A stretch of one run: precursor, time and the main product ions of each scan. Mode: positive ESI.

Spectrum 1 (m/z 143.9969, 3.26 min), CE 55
- +++ (>30%): 62.9299,84.9603,97.0079,120.0240,121.9666
- ++ (5-30%): 68.0133,68.0973,80.0096,80.9045,88.0849,98.0898,138.0339

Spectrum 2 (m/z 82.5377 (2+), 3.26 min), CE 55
- +++ (>30%): 56.9656,71.0298,80.0351
- ++ (5-30%): 55.0550,59.5220,62.0247,67.5107,71.5303,72.0286,82.5377,100.0249
- + (<5%): 56.0503,118.0352,121.9584

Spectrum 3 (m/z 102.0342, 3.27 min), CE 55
- +++ (>30%): 97.0081
- ++ (5-30%): 60.9873,78.9977

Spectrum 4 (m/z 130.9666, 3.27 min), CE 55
- +++ (>30%): 97.0082
- ++ (5-30%): 60.9874,71.9300,78.9978,120.0239
- + (<5%): 89.9406,102.0136,107.9510

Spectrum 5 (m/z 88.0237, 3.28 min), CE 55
- +++ (>30%): 67.9526,70.0660

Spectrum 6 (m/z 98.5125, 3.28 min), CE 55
- +++ (>30%): 56.9656,68.9528
- ++ (5-30%): 70.0660,71.0499,72.9378,87.0047
- + (<5%): 56.9431,57.9357,67.9526,77.9580,79.0550,81.0706,90.9482

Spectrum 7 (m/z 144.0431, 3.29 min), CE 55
- +++ (>30%): 62.9299,84.9603,97.0081,120.0239,121.9664
- ++ (5-30%): 56.9656,60.9873,78.9978,102.0135,102.8937,102.9708,103.9561,120.9811,138.0344

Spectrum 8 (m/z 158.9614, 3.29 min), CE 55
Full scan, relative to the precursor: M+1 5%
- +++ (>30%): 78.9977,97.0081,106.9924,125.0028
- ++ (5-30%): 120.0240
- + (<5%): 55.9352,60.9873,72.9379,130.0082,148.0186

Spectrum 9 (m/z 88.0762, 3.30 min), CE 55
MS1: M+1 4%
- +++ (>30%): 88.0763
- + (<5%): 67.9525,70.0659,82.9917

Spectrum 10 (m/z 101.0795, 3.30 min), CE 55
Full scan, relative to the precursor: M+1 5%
- +++ (>30%): 97.0081
- ++ (5-30%): 58.0296,60.9873,69.0342,78.9977,101.0795

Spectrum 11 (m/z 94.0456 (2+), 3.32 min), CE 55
- +++ (>30%): 67.0550,90.5314,91.0017,91.4819,104.9082,121.9581,130.9585,148.9690,150.9663
- ++ (5-30%): 56.9656,77.3870,91.0549,99.5367,123.9549

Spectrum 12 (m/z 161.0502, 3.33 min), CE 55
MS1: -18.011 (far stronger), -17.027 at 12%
- +++ (>30%): 138.0343
- ++ (5-30%): 97.0082,114.9711,120.0239,161.0503
- + (<5%): 56.9656,78.9977,84.9604,105.0702,115.9704,125.0028,133.0076,137.9871,146.0309

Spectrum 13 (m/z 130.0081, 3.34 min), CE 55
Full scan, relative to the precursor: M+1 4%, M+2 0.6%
- +++ (>30%): 97.0081
- ++ (5-30%): 60.9873,78.9977,120.0239
- + (<5%): 88.1127,102.0135

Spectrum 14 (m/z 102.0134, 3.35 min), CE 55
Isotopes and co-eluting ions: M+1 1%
- +++ (>30%): 78.9977,97.0081
- ++ (5-30%): 60.9873

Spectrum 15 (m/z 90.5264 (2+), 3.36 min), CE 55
- +++ (>30%): 56.9656,68.9528,113.9640
- ++ (5-30%): 58.5053,67.5106,72.9377,76.5158,87.0045,107.4761,115.9644,131.9742
- + (<5%): 59.0384,63.3875,100.5098

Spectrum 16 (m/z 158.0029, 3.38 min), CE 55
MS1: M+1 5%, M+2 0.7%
- +++ (>30%): 78.9977,97.0081,106.9923,125.0027
- ++ (5-30%): 120.0239
- + (<5%): 60.9873,130.0081,148.0186

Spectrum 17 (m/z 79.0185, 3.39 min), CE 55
- +++ (>30%): 56.9656
- ++ (5-30%): 58.5054,60.9873,67.5106,76.5158
- + (<5%): 56.6366,79.0185

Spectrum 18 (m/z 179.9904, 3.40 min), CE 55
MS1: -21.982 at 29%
- +++ (>30%): 152.0622,153.0700,174.9851,178.0779
- ++ (5-30%): 156.9746
- + (<5%): 56.9656,70.0658,97.0080,121.0651,125.0712,151.1231,151.9080,169.0648

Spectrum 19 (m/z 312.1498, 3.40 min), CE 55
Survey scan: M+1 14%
- +++ (>30%): 158.0395,160.0551
- ++ (5-30%): 84.9603,132.0239,179.0858,183.0709,190.0297,225.1181,243.1283,253.1132,269.1076,271.1235,287.1184,289.1342

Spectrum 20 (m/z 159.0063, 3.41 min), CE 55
- +++ (>30%): 97.0081,125.0027
- ++ (5-30%): 55.9352,78.9977,106.9924,120.0239,130.0081,148.0186
- + (<5%): 72.9378

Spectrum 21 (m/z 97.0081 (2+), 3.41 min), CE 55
- +++ (>30%): 55.9352,56.9656,97.0082
- ++ (5-30%): 66.9526,67.4531,67.9525,68.4532,70.0660,72.9379,78.9978
- + (<5%): 69.0707,71.1389,79.0550,120.0238

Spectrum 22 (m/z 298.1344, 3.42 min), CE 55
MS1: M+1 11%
- +++ (>30%): 160.0551,229.1130
- ++ (5-30%): 84.9603,158.0395,183.0714,211.1025,257.1079,275.1182
- + (<5%): 70.0658,84.0815,178.0656,188.0502,233.0716,298.1353

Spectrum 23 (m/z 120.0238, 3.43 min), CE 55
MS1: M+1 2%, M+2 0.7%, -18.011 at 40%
- +++ (>30%): 65.9158,65.9308,91.0547,97.0081,103.0547,120.0241

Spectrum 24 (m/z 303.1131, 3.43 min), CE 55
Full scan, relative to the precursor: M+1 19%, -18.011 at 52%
- +++ (>30%): 130.0653,132.1052,159.0919,160.0552,188.0499,239.0972,257.1075,285.1024,303.1132
- ++ (5-30%): 110.9871,126.0539,127.9852,186.0343

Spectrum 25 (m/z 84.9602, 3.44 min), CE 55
- +++ (>30%): 56.9656,84.9603
- ++ (5-30%): 71.9526
- + (<5%): 56.0503,67.0550

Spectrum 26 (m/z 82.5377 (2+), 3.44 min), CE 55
- +++ (>30%): 56.9656,71.0298
- ++ (5-30%): 55.0551,59.5220,67.5107,71.5300,72.0286,80.0350,82.5377,100.0248
- + (<5%): 62.0247,79.0186,91.5430,118.0353

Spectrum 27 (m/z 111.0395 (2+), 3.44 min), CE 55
- +++ (>30%): 68.9529,70.9425,86.9934,96.5311,100.0248,105.0037,107.0012,206.8661
- ++ (5-30%): 55.0550,82.0658,83.0498,98.4711,101.0257,106.0044

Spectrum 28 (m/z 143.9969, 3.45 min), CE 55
- +++ (>30%): 62.9298,78.9977,84.9603,97.0081,120.0239,121.9664
- ++ (5-30%): 55.9939,81.0046,96.9432,133.0583,138.0341

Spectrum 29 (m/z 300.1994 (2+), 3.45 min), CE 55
- +++ (>30%): 81.0707,84.0814,86.0971,99.0446,102.0917,123.1172,130.0652,145.0497,202.1077,204.5480,211.0871,244.9485,272.9431,304.8680

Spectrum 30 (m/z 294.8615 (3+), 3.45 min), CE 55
- +++ (>30%): 84.9603,145.0499,202.1075,203.3212,285.1118,304.8678
- ++ (5-30%): 81.0706,84.0814,99.0446,102.9709,114.5657,123.1172,203.3095,303.1229

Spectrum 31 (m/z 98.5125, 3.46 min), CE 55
- +++ (>30%): 56.9656,68.9528
- ++ (5-30%): 70.0660,72.9380
- + (<5%): 56.9431,67.9527,71.0499,71.0655,81.0706,87.0046,90.9482,97.0100

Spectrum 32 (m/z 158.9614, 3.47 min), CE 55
- +++ (>30%): 78.9977,97.0081,106.9924,125.0028
- ++ (5-30%): 120.0238
- + (<5%): 55.9352,60.9873,72.9378,130.0082,148.0184

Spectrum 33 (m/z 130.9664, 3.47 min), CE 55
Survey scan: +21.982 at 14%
- +++ (>30%): 97.0081
- ++ (5-30%): 60.9873,71.9301,78.9977,120.0239
- + (<5%): 88.1126,89.9404,102.0136,107.9509,125.9614

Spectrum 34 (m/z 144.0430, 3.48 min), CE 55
- +++ (>30%): 62.9298,78.9977,84.9603,97.0082,120.0239,121.9664
- ++ (5-30%): 56.9656,60.9872,102.0133,102.9706,103.9559,120.9810,134.0125,138.0343

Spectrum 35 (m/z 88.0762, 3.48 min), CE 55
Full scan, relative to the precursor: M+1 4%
- +++ (>30%): 88.0763
- + (<5%): 61.0100,67.9525,70.0659,77.9501

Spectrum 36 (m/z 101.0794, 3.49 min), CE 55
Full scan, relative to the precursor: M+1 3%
- +++ (>30%): 78.9977,97.0081
- ++ (5-30%): 58.0295,60.9873,69.0342,101.0795
- + (<5%): 98.0607

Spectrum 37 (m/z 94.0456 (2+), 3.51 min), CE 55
- +++ (>30%): 67.0549,90.5313,91.0018,121.9581,130.9584,148.9691,150.9658
- ++ (5-30%): 65.3474,82.4767,91.0548,91.4819,104.9081,132.9553,171.9848

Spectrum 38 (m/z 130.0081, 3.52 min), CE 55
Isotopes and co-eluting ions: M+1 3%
- +++ (>30%): 97.0081
- ++ (5-30%): 60.9873,78.9977,120.0239
- + (<5%): 102.0136

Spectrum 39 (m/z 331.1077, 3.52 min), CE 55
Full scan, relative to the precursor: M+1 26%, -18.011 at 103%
- +++ (>30%): 71.0626,101.0959,107.9712,168.0391,190.0293,193.9915,202.0661,214.1066,248.0847,250.9681,269.1083,285.1011,304.8769,313.0970

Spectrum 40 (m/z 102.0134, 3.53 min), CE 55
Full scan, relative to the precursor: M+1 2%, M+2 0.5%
- +++ (>30%): 78.9977,97.0081
- ++ (5-30%): 60.9873

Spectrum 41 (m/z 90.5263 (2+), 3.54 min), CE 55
- +++ (>30%): 56.9656,68.9528,113.9641
- ++ (5-30%): 60.8742,65.0394,65.7407,67.5106,71.2172,72.9378,76.5158,79.0184,87.0046,115.9644,131.9744

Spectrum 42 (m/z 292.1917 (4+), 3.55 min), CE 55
- +++ (>30%): 81.0705,84.0813,114.5655,123.1172,143.0943,145.0498,202.1077,234.9966,247.9922,265.9730
- ++ (5-30%): 102.0920,156.4869,159.0652,221.0193

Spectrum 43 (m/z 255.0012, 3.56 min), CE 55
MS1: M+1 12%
- +++ (>30%): 97.0082,144.0236,160.9851,187.9958,232.9214
- ++ (5-30%): 56.9656,106.9924,125.0026,163.9956,165.0702,178.9955,183.0802,206.0061,231.9854

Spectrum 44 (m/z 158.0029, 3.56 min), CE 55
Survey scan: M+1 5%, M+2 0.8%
- +++ (>30%): 78.9977,97.0081,106.9924,125.0027
- ++ (5-30%): 120.0239
- + (<5%): 60.9872,130.0081,148.0187

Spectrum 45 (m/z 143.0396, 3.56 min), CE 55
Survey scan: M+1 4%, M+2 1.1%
- +++ (>30%): 78.9977,97.0081,120.0238
- ++ (5-30%): 56.9815,60.9873,65.8814,80.9242,102.0135,138.0342

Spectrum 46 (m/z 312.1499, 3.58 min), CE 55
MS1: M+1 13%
- +++ (>30%): 158.0394,160.0550,269.1076,289.1341
- ++ (5-30%): 84.9603,172.0190,179.0857,183.0711,190.0293,225.1179,243.1286,253.1129,271.1236,287.1188

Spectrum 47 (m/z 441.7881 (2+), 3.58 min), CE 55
- +++ (>30%): 81.0707,84.0814,99.0445,102.0919,123.1170,145.0496,159.0652,202.1075,216.1233
- ++ (5-30%): 103.7081,112.4405,143.0945,279.2646,304.8683

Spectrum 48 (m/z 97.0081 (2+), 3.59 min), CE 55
- +++ (>30%): 55.9352,56.9656,97.0081
- ++ (5-30%): 67.4531,67.9526,68.4532,70.0660,78.9977,79.0550,97.0112
- + (<5%): 66.9525,72.9378,120.0241,128.9509

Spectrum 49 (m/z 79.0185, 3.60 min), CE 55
- +++ (>30%): 56.9656
- ++ (5-30%): 58.5054,60.9872,67.5106,76.5158,79.0185
- + (<5%): 53.0394,59.8551,60.8745,60.8892,68.2468,72.9377

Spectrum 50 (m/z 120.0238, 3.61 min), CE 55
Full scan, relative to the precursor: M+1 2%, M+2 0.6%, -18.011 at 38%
- +++ (>30%): 73.8869,78.9977,82.8919,91.0548,97.0082,103.0547,108.8515,120.0239
- ++ (5-30%): 74.0320,78.9171

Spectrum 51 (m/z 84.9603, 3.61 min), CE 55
- +++ (>30%): 56.9656,84.9603
- ++ (5-30%): 71.9526
- + (<5%): 56.0503

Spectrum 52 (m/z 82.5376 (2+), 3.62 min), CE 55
- +++ (>30%): 56.9656,71.0298
- ++ (5-30%): 55.0551,62.0247,67.5107,71.5303,72.0286,76.5159,80.0351,82.5377,91.5430,100.0249,118.0353
- + (<5%): 59.5220

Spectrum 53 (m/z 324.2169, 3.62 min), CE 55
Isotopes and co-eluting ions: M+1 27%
- +++ (>30%): 74.0135,132.0239,136.0621,145.0499,149.8663,234.0908,304.8671,311.1576

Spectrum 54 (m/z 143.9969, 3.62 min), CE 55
- +++ (>30%): 62.9298,84.9603,97.0082,120.0239,121.9665
- ++ (5-30%): 60.8876,78.9976,138.0342

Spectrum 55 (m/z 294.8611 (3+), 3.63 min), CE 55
- +++ (>30%): 81.0706,84.0813,84.9604,99.0446,102.0918,114.5655,123.1170,145.0499,159.0655,202.1077,216.1237
- ++ (5-30%): 143.0944,285.1126,303.1228

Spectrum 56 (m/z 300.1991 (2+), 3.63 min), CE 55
- +++ (>30%): 81.0705,86.0970,102.0918,123.1170,145.0498,202.1075
- ++ (5-30%): 84.0815,99.0446,130.0656,159.0655,185.0716,211.0869,244.9488,272.9434

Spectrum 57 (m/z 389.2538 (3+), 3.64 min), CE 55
- +++ (>30%): 81.0705,84.0814,102.0919,123.1171,145.0500,202.1075,203.6138,304.8676
- ++ (5-30%): 89.0601,143.0943,159.0655,216.1224,1044.7844,1044.9144

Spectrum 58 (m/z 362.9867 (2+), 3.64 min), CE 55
- +++ (>30%): 72.0815,81.0705,84.0815,102.0918,114.5653,123.1171,130.0657,145.0498,202.1075,339.1128
- ++ (5-30%): 70.0658,99.0445,321.1024,606.4541

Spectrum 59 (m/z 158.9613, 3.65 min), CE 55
- +++ (>30%): 78.9977,97.0081,106.9924,125.0027
- ++ (5-30%): 120.0238,130.0079
- + (<5%): 55.9352,60.9872,72.9378,148.0185

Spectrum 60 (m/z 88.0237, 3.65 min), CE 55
- +++ (>30%): 70.0658

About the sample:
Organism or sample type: Bacteroides fragilis
Instrument: Thermo Q-Exactive HF
Study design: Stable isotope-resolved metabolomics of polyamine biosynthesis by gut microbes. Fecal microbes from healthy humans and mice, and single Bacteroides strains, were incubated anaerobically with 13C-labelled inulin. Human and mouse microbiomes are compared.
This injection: material: microbial cells; strain: ATCC 25285; treatment: 13C-labelled inulin tracer; method: Fmoc-derivatization-LC-HRMS; time: 24 h
Dataset: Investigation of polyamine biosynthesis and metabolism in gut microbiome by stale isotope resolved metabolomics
